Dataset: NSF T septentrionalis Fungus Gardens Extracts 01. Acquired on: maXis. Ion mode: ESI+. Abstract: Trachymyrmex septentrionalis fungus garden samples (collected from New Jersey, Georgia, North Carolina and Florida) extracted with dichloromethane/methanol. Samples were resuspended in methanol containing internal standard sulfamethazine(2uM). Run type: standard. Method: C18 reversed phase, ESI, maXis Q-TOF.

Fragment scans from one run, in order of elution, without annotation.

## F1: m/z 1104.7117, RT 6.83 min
234.9697 17
314.2686 15
322.1735 13
361.0205 17
608.7004 12
638.9995 14
680.6153 14
681.6203 22
682.6244 100
683.6403 65
684.6381 12
685.6375 13
753.4045 15
798.9333 16
855.5057 12
922.7383 13
998.8191 13
1086.5566 15

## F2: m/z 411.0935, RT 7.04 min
207.0308 26
224.0641 17
225.0467 62
226.0611 35
227.0435 100
228.0418 29
259.0167 19
283.0456 15
301.0590 34
303.0646 22
314.2780 13
315.1500 16
352.3589 13
353.2046 17
357.2265 13
370.0443 13
408.3494 15
411.0958 66

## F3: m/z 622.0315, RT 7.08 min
174.9767 21
225.1471 18
245.9393 10
287.1617 24
296.8402 10
324.9352 9
369.3097 14
382.0229 14
396.6674 15
425.0542 14
441.1069 10
451.9872 16
455.9874 16
470.6856 12
538.1606 11
540.0054 30
619.3701 9
622.0275 100

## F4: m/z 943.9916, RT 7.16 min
275.0999 6
351.1800 7
361.0134 9
365.1328 7
480.4801 8
486.7686 6
507.9896 8
655.2709 8
660.3339 7
682.6346 11
690.2637 11
727.6891 8
760.3297 11
764.5751 7
783.1620 9
796.9194 11
928.5643 7
943.9913 100

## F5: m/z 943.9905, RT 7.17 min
242.8822 14
346.2054 13
373.2252 13
481.7417 17
497.0941 12
498.6893 18
589.4943 14
628.2974 16
681.6119 13
681.6476 13
682.6260 18
684.6561 12
780.4694 17
834.5107 19
863.0367 15
897.0084 13
902.0103 36
943.9956 100

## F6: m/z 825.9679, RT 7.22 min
211.1457 13
493.2166 12
493.3840 19
502.9312 14
548.2150 10
576.2042 10
623.4201 20
666.9044 13
743.0469 10
754.4030 13
767.4839 13
777.6274 17
788.0528 13
789.1552 12
805.0758 10
818.5496 11
822.0062 40
825.9725 100

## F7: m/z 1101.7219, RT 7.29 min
424.6937 7
503.0956 7
549.4819 7
567.3754 7
603.9083 7
680.6176 20
680.7554 6
681.6683 11
682.6294 100
682.7404 6
683.6353 34
718.6323 6
809.0036 6
851.1707 12
958.7450 6
959.3461 9
1013.4007 9
1098.6310 5

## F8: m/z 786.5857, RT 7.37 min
184.0715 100
185.0787 11
203.1810 15
209.1197 12
245.0224 14
333.2805 11
370.9457 11
393.2915 13
473.1723 11
488.0996 16
495.0878 15
556.3209 11
599.5003 12
614.8196 12
641.4547 19
694.0245 14
716.9826 14
719.8452 12

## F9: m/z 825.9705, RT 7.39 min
207.9931 11
238.0396 11
274.9639 13
289.1167 14
321.2044 13
418.7901 9
426.9948 13
436.8263 10
491.2064 10
507.1798 12
515.2604 9
526.7212 13
619.8349 11
697.0441 12
711.4243 9
757.0189 10
762.1412 11
825.9705 100

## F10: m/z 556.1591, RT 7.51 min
184.0689 14
223.0668 15
226.0498 15
255.1168 24
267.9114 18
281.0493 12
283.0316 19
285.0178 17
299.0776 23
301.0603 25
302.0454 13
320.1879 13
355.0707 100
373.0823 13
381.0044 18
398.8305 15
422.3125 14
461.3305 13

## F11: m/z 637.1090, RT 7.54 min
173.0508 11
214.9893 14
300.0555 13
303.0230 14
345.0134 13
359.0140 13
361.0182 17
406.2695 14
413.1217 21
417.0284 22
420.9872 23
429.2279 11
432.0609 12
486.0798 12
500.2371 13
502.7931 16
537.4924 13
637.1024 100

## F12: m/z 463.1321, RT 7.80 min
190.9993 21
207.0291 22
208.0257 16
210.0158 15
223.0650 63
224.0643 26
225.0438 100
226.0534 26
227.0188 28
227.0386 16
228.0210 16
229.0400 12
267.0041 23
281.0559 51
285.0172 12
299.0635 75
300.0604 27
301.0572 28

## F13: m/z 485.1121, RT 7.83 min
211.0053 7
223.0602 20
225.0425 29
226.0576 8
227.0411 62
228.0441 25
229.0386 10
278.9037 7
282.0488 8
283.0475 21
284.0348 8
285.0056 9
287.0062 12
299.0604 17
300.0590 15
301.0596 56
302.0678 18
485.1157 100

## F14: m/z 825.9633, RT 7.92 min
223.0296 9
314.7689 8
326.7697 8
359.0962 8
370.8520 9
402.0100 6
495.0525 8
536.4812 10
555.9887 7
565.5116 6
572.0094 11
583.7178 7
616.1234 7
693.9817 12
758.9826 7
818.8950 11
824.0444 9
825.9707 100

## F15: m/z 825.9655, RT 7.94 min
289.1653 9
328.2875 10
339.7689 7
382.2492 9
404.3659 9
429.1623 7
493.1622 7
536.2343 7
575.4926 7
581.9517 9
591.0386 9
591.5302 9
653.3127 13
726.5388 10
736.2056 11
762.4121 13
823.5526 11
825.9769 100

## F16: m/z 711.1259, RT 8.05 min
193.9292 11
280.2603 13
319.2618 10
394.2902 9
417.0346 12
420.6512 11
449.9751 11
524.4687 10
544.8837 10
600.3652 19
613.8781 13
619.1044 13
665.0515 9
666.6529 13
667.6581 10
682.6351 13
693.4351 9
711.1199 100

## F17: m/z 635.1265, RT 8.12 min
225.0616 13
232.0777 16
241.1537 15
281.0472 15
282.0473 14
300.0504 16
302.0522 14
316.9220 22
337.2441 16
355.0647 15
356.9226 15
358.0712 18
415.2854 16
430.0908 13
550.2573 15
559.2404 17
577.2941 15
635.1265 100

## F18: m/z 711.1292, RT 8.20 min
217.0826 14
254.8294 11
301.0521 23
322.1395 12
325.2395 12
341.0313 30
342.0135 13
355.0648 15
360.0328 12
397.7003 19
457.2175 11
538.4921 12
589.5469 17
613.0158 12
615.5188 19
636.4014 17
708.6154 14
711.1352 100

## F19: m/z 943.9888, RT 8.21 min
259.1666 13
283.1607 11
350.9969 12
382.6824 13
424.4715 14
476.1838 14
483.2967 11
506.2928 12
549.4893 16
647.6012 12
664.6057 13
679.7752 11
682.6260 28
683.6541 25
760.6630 18
932.6161 13
942.1736 12
943.9886 100

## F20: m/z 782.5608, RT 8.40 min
184.0729 100
185.0765 12
198.8576 8
247.1338 8
273.1882 6
305.2933 10
327.2852 9
337.1664 6
346.8341 7
362.9969 6
494.3294 8
549.4824 8
575.4962 10
586.4406 6
722.5260 8
723.4941 15
730.4203 8
758.5269 9

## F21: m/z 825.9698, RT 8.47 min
338.1226 12
400.8965 12
409.3622 13
470.7014 21
476.3523 10
548.2101 10
550.5431 9
592.4467 11
600.5867 15
624.3032 12
651.5914 14
664.5046 16
687.6517 12
739.4284 16
765.4636 10
765.6093 10
768.5078 13
825.9641 100

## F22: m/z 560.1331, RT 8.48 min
192.9919 10
224.0643 11
226.0422 16
283.0580 13
284.0592 10
286.0183 12
293.0527 10
298.0813 10
299.0615 10
301.0589 16
302.0973 10
326.2834 10
356.0709 10
357.0694 40
358.0724 19
359.0710 27
360.0603 11
560.1315 100

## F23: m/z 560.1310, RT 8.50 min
173.1420 6
209.0256 5
223.0634 5
225.0370 5
225.0662 6
226.0663 5
227.0380 11
268.9949 7
283.0500 8
286.0082 6
287.0050 6
300.0620 5
301.0621 10
303.0594 6
357.0658 16
358.0721 13
359.0686 9
560.1325 100

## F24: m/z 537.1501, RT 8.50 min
223.0656 46
225.0452 62
226.0375 17
266.9997 40
268.9815 14
281.0496 11
285.0096 100
286.0114 22
287.0092 14
299.0599 70
300.0596 12
301.0582 19
303.0200 17
355.0702 80
356.0691 56
357.0701 28
359.0283 15
373.0825 11

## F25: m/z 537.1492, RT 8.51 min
223.0638 28
225.0428 59
226.0432 16
266.9942 27
267.9973 10
268.9779 12
281.0519 37
282.0522 7
285.0083 96
286.0109 36
297.0824 8
299.0608 95
300.0667 22
303.0198 23
355.0685 100
356.0724 25
357.0688 15
359.0289 8

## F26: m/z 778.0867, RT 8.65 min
184.0742 30
185.0714 9
236.0345 10
267.9983 12
272.8585 10
277.2081 13
297.0945 12
299.0572 11
329.2120 11
341.0138 14
523.4548 10
564.5779 9
570.4011 10
599.4843 11
632.3071 9
693.9922 100
694.9969 10
774.5372 13

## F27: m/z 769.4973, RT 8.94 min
184.0772 31
191.1877 10
195.0047 100
255.2222 13
266.9806 14
273.1042 16
287.1736 12
293.2125 14
299.2567 17
351.3249 13
521.3914 14
527.7496 12
576.4985 10
579.5365 36
580.5427 12
588.5009 11
616.5064 14
727.4113 11

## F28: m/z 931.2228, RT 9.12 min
304.1694 16
355.0747 69
356.0723 30
357.0719 20
359.0249 14
360.0267 15
360.9438 14
431.0856 24
449.6516 15
452.1870 16
495.1601 16
667.0459 17
755.6133 14
761.3505 15
791.4742 18
852.6697 14
929.2136 100
931.2227 94

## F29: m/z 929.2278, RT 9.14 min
223.0631 21
281.0546 20
285.0170 24
299.0614 52
301.0576 22
341.0212 34
355.0681 100
356.0758 62
357.0669 73
358.0616 23
359.0672 23
371.1009 30
372.0939 23
373.0818 23
373.1068 26
429.0942 21
430.0894 26
929.2283 100

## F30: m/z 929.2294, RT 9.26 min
225.0471 13
285.0109 18
299.0618 31
301.0590 17
355.0690 97
356.0686 53
357.0667 61
358.0658 19
359.0302 26
360.0241 23
361.0242 28
371.0998 19
372.1030 22
373.0979 30
429.0900 22
430.0844 22
431.0847 23
929.2239 100

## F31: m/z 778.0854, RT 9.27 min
184.0624 18
209.9623 18
228.0245 15
253.0893 15
301.2820 18
333.3203 14
353.2001 14
355.0688 19
410.3846 17
443.4374 19
457.1331 14
478.1322 15
561.2546 16
576.5034 39
603.5364 14
693.9949 100
694.9958 15
774.6412 15

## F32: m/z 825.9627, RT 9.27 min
214.0661 19
298.2752 13
393.2972 13
437.8590 13
490.1362 13
529.4054 13
548.8736 25
553.9995 17
566.4331 13
580.5693 19
585.2625 14
642.2723 13
722.4946 17
821.5724 17
822.0206 14
822.0658 20
824.0024 27
825.9600 100

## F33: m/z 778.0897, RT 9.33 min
184.0741 100
195.0036 13
207.9969 14
355.0800 14
365.1643 16
373.1089 16
384.0918 17
393.1222 17
422.0275 12
455.2967 15
506.3375 13
564.4747 17
693.9855 79
694.0540 17
695.0054 27
696.0012 13
713.6508 14
775.5342 20

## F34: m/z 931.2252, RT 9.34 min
220.1280 13
225.0389 11
278.2399 10
299.0646 10
343.0116 11
355.0677 28
356.0766 14
357.0661 26
358.0627 18
373.1114 14
419.0348 15
421.0065 12
430.0901 12
435.0797 10
448.1162 13
655.2500 10
929.2261 100
931.2248 88

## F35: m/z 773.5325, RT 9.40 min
174.0553 8
184.0716 100
184.1373 8
185.0718 11
195.0024 41
220.1073 10
235.0171 9
248.9162 9
281.1850 11
354.2321 8
578.5128 10
579.5223 15
580.5500 12
609.3171 9
631.6017 8
693.9907 16
771.6429 9
773.5364 13

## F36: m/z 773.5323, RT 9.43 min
177.1681 17
184.0703 100
189.0521 10
195.0047 98
223.9167 15
297.2051 10
317.1923 12
343.7680 11
359.0439 11
577.5046 13
578.5215 11
579.5161 16
599.5375 15
619.5258 17
631.5503 14
699.4658 10
751.3757 11
770.6158 18

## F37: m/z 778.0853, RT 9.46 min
184.0722 58
184.1021 15
185.0777 18
189.0900 16
276.2268 15
298.2719 20
347.2685 18
349.2832 15
400.9877 15
553.2714 16
561.9874 15
575.4905 29
597.4696 16
603.5551 15
634.5695 17
693.9862 100
695.0105 30
723.4986 15

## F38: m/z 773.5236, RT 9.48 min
184.0739 100
195.0028 62
197.0260 11
245.0710 12
341.0132 14
350.2719 12
355.0646 17
377.0578 12
432.3092 12
436.3392 12
475.3321 12
557.0568 12
599.5001 16
659.6282 12
662.3939 14
693.9860 12
769.4924 13
770.6396 14

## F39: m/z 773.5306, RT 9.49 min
184.0750 96
185.0778 14
195.0022 100
196.0053 27
231.1187 13
239.0834 14
305.2676 13
356.0656 11
432.0343 12
465.0783 18
510.3464 13
524.4775 16
575.4971 12
579.5327 22
580.5297 21
617.4435 13
647.3589 13
693.9881 22

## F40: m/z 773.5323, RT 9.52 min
184.0727 100
184.1073 12
195.0015 58
197.0093 13
223.0575 10
235.1637 12
302.2157 11
309.2548 11
369.2438 11
398.3809 11
416.9187 13
420.9178 10
550.5361 11
563.4967 14
693.9863 11
709.9076 13
715.6843 10
736.5418 10

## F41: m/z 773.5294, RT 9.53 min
184.0737 100
195.0047 17
196.0095 13
268.0007 12
417.2833 11
458.2749 12
460.5630 11
491.6638 15
492.3549 12
546.3787 13
575.5025 45
579.5347 35
601.4989 13
632.5837 15
693.9911 21
694.1251 15
742.3046 12
773.5369 19

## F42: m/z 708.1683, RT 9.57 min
223.0642 5
225.0657 9
280.2592 5
298.2752 6
299.0644 8
300.0665 5
301.0571 10
341.0127 5
355.0738 12
356.0699 9
357.0664 18
358.0664 10
359.0307 8
361.0235 7
362.0233 7
431.0819 6
692.6540 10
708.1677 100

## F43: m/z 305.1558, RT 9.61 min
174.8619 62
179.9732 59
200.0117 55
215.8934 43
217.8845 100
233.9048 43
246.1154 48
252.8988 52
278.2379 46

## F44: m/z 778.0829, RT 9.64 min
180.8729 10
184.0734 23
191.1430 11
196.0087 10
211.2020 10
257.2242 11
277.1397 10
358.0493 9
447.3013 9
448.2978 9
597.4838 9
603.5170 11
693.9932 100
694.9919 15
758.4910 10
759.4806 9
775.6059 13
775.6755 22

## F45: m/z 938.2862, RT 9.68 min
184.0711 11
223.0637 26
237.0770 56
238.0841 11
281.0502 16
283.0596 12
285.0146 19
299.0620 11
300.0629 23
341.0194 21
355.0701 100
356.0694 33
357.0717 22
359.0290 19
371.1043 30
372.0918 15
429.0892 75
445.1244 16

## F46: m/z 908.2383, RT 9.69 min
221.0886 14
223.0655 29
297.0807 17
299.0588 27
300.0603 13
302.8404 18
305.9797 17
355.0703 100
356.0674 41
357.0643 15
359.0337 27
371.1129 16
429.0922 46
597.4954 13
603.5344 16
747.6097 14
773.6736 14
906.7047 13

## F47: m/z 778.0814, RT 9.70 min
195.0028 7
199.1475 7
209.0891 7
224.0772 7
225.1635 7
278.2213 7
301.0576 8
440.2241 7
457.3359 7
478.2317 7
537.3550 9
575.4336 7
602.5220 8
654.7436 8
693.9917 100
694.9892 11
695.0333 7
774.6379 8

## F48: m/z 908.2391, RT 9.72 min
203.1816 14
217.1054 11
223.0625 17
277.2163 15
299.0596 34
300.0576 14
305.9794 20
355.0645 100
356.0715 40
357.0711 16
359.0287 51
371.0987 36
373.0925 24
429.0884 18
745.6079 11
746.6214 12
765.9673 12
905.5946 14

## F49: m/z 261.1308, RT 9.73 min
166.0621 6
179.0905 11
184.0364 9
184.0979 16
203.1574 15
244.1022 7
261.1303 100

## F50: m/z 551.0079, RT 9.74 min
192.1884 77
195.0643 57
269.2242 52
276.1632 100
282.2304 49
295.2779 76
356.0660 58
401.2272 73
407.9762 60
413.4694 50
423.9684 73
449.3057 59
453.9531 47
463.4843 59
498.1785 51
533.8476 52
548.3082 67
548.5173 96

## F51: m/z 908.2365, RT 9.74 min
223.0681 10
225.0399 8
245.9897 9
266.9950 12
299.0621 32
302.0710 7
305.9783 33
338.2975 7
355.0683 100
356.0693 23
357.0770 16
359.0241 19
371.0989 35
373.0951 8
429.0880 25
481.3770 8
597.4870 8
599.5191 8

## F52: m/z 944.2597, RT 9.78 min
225.0417 28
237.0795 97
238.0781 36
239.0779 36
299.0637 19
301.0604 24
355.0705 72
356.0721 77
357.0675 100
358.0675 37
359.0270 38
360.0345 31
371.0948 24
372.1064 21
373.1000 29
430.0917 30
431.0832 33
432.0885 23

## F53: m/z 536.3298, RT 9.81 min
189.0487 7
223.0627 9
233.2349 11
239.0912 7
253.0460 51
254.0537 6
282.2848 14
283.2798 6
285.0081 12
299.0770 7
309.1035 100
310.1098 16
311.1042 6
355.0665 7
365.1688 79
366.1707 24
415.0307 8
455.3372 6

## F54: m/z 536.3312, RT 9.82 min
221.0822 13
225.0498 27
226.0480 19
253.0437 48
282.2810 28
283.2989 15
287.0005 12
309.1051 84
310.1110 21
327.1128 28
328.1313 16
355.0731 36
365.1675 100
366.1744 13
391.3105 14
421.2334 14
434.2510 23
534.4947 14

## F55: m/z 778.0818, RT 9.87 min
184.0748 18
185.0762 11
206.1568 12
335.1526 11
572.3414 15
577.5133 11
578.4903 11
603.5322 11
617.5093 12
625.3153 17
625.5614 12
693.9919 100
694.9996 14
716.5526 12
722.6100 11
775.6238 12
775.6820 15
776.0809 13

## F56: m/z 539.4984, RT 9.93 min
248.9918 10
259.0742 7
281.2871 7
282.2796 100
283.2776 20
284.0400 9
285.0126 9
299.0571 8
299.3186 13
301.0529 7
310.3141 8
341.0106 9
378.6696 12
397.2979 8
420.2345 8
478.4926 8
537.2458 8
537.4122 9

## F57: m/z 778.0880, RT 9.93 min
184.0745 15
229.1875 13
342.7649 11
357.0690 10
416.0357 14
493.3889 10
601.5156 11
649.2504 14
693.9921 100
694.0662 10
694.9886 11
717.5934 11
724.4304 11
745.5054 11
757.6892 14
774.6562 17
775.6224 20
775.7048 19

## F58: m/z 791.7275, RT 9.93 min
185.0728 40
198.9790 33
201.1708 46
287.2483 33
311.2701 29
317.2095 29
338.3422 28
366.4090 33
391.1190 30
424.3580 40
458.3309 29
489.3788 37
501.1294 35
583.1710 25
605.5624 25
653.6250 26
789.6416 64
791.7385 100

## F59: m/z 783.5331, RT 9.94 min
173.1324 32
184.0769 100
208.0009 39
215.1824 30
233.1759 33
249.2509 43
277.1406 30
310.2365 48
355.0578 38
409.3752 41
567.3154 43
586.5948 32
615.5128 30
721.4814 56
765.5444 31
780.5398 58
780.6277 46
781.6340 31

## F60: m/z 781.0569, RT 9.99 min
223.0629 61
281.0492 30
300.0566 46
347.2549 33
355.0707 97
356.0678 100
357.0742 45
359.0320 57
360.0247 58
371.0953 39
372.0988 31
373.1072 32
410.3817 31
431.0805 42
469.2088 32
693.9873 82
694.0273 39
695.0016 32

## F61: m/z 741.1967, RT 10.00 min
195.0020 22
221.0842 32
271.2436 22
277.2150 19
281.0483 54
299.0604 100
300.0633 34
307.1844 17
326.2739 17
326.9653 38
333.2079 19
335.2223 24
341.0233 39
344.9775 20
359.0301 65
361.0209 28
415.0452 27
551.5010 20

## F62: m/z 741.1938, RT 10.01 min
195.0045 15
225.0429 33
267.0006 16
281.0501 24
299.0612 100
301.0590 13
326.9646 23
341.0139 19
342.0132 21
344.9772 24
355.0663 23
359.0256 45
360.0312 19
361.0250 18
415.0325 42
551.5046 29
552.5014 16
603.5707 15

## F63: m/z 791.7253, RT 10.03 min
180.1076 12
184.0684 9
185.0777 17
199.1451 10
224.0816 11
233.1867 9
239.2394 9
320.1803 9
336.3253 9
408.3627 10
440.2402 11
491.3673 13
691.5134 12
727.5825 10
755.4061 11
789.6417 16
789.7545 14
791.7239 100

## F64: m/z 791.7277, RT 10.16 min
185.0736 11
191.1803 22
198.2244 10
233.1767 12
268.9743 11
355.0921 12
395.2392 14
419.0525 12
423.3504 10
499.2594 10
547.1675 10
585.5261 18
647.5520 10
676.4445 14
730.6145 13
738.5628 16
788.5991 10
791.7284 100

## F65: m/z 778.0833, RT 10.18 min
225.0493 11
279.2671 10
297.2737 11
325.1724 11
355.0638 12
356.0684 15
359.0626 11
371.1225 12
371.1805 10
429.0893 13
693.9983 100
695.0104 13
718.5988 11
720.6396 21
721.6629 12
775.6416 18
775.7055 13
775.7374 12

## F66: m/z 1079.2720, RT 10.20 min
299.0633 40
355.0693 88
356.0697 67
357.0664 100
358.0675 24
359.0302 30
359.0636 17
360.0269 25
361.0243 24
371.1029 48
372.1017 34
373.0994 36
429.0882 33
430.0866 29
431.0854 52
447.1201 17
1077.2638 35
1079.2611 54

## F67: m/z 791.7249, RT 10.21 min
181.0962 15
185.0747 15
245.1379 12
262.1230 15
284.9125 16
480.3282 12
491.3633 12
495.1399 17
586.5217 25
603.4863 12
624.7646 15
625.4738 15
671.5135 14
733.6060 12
746.4292 16
788.7294 18
789.6526 27
791.7285 100

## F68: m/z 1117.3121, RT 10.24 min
221.0840 17
239.0936 22
299.0605 32
355.0703 100
356.0702 42
357.0632 27
359.0297 42
361.0252 14
371.1003 50
373.0956 17
415.0323 20
429.0871 69
430.0905 26
431.0923 18
445.1221 17
446.1167 13
447.1241 18
503.1045 19

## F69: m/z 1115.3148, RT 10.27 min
221.0800 14
239.0949 29
281.0504 18
285.0086 16
299.0621 43
355.0684 100
356.0716 41
357.0720 18
359.0302 33
371.1005 59
372.1040 16
373.0801 22
429.0905 73
430.0952 24
431.0876 14
445.1244 18
503.1086 13
504.1003 14

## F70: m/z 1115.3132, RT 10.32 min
223.0612 10
239.0933 35
281.0491 17
298.0800 9
299.0620 25
355.0690 100
356.0707 25
357.0645 9
359.0312 10
371.0965 39
372.0987 17
415.0335 17
429.0886 56
430.0918 10
431.0959 13
445.1253 9
503.1086 12
504.1070 10

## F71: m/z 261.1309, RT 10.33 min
174.9805 8
184.1015 6
193.8701 8
202.1156 6
204.8486 10
222.8649 11
261.1298 100

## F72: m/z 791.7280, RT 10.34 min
177.1648 12
184.0702 30
195.0005 13
211.9759 14
252.1872 15
287.2452 14
337.2474 20
362.3353 12
368.2545 16
423.3560 24
462.3721 14
473.3606 16
493.3826 13
575.4833 14
639.3248 12
728.8669 12
789.6364 13
791.7286 100

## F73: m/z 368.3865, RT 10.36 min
198.0847 13
249.1086 11
267.0168 11
271.2473 10
284.2904 28
285.0097 6
285.2985 15
299.0647 5
311.2560 8
324.3638 9
325.2356 13
331.9438 8
366.3615 8
368.3911 100

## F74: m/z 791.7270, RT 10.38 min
185.0742 17
189.1622 14
234.1863 15
259.2410 18
336.2248 17
372.1850 14
397.3817 19
407.2638 14
522.2618 14
575.4829 14
656.4853 13
732.5964 22
752.7462 14
755.2190 15
757.6804 13
788.7245 17
789.4747 14
791.7284 100
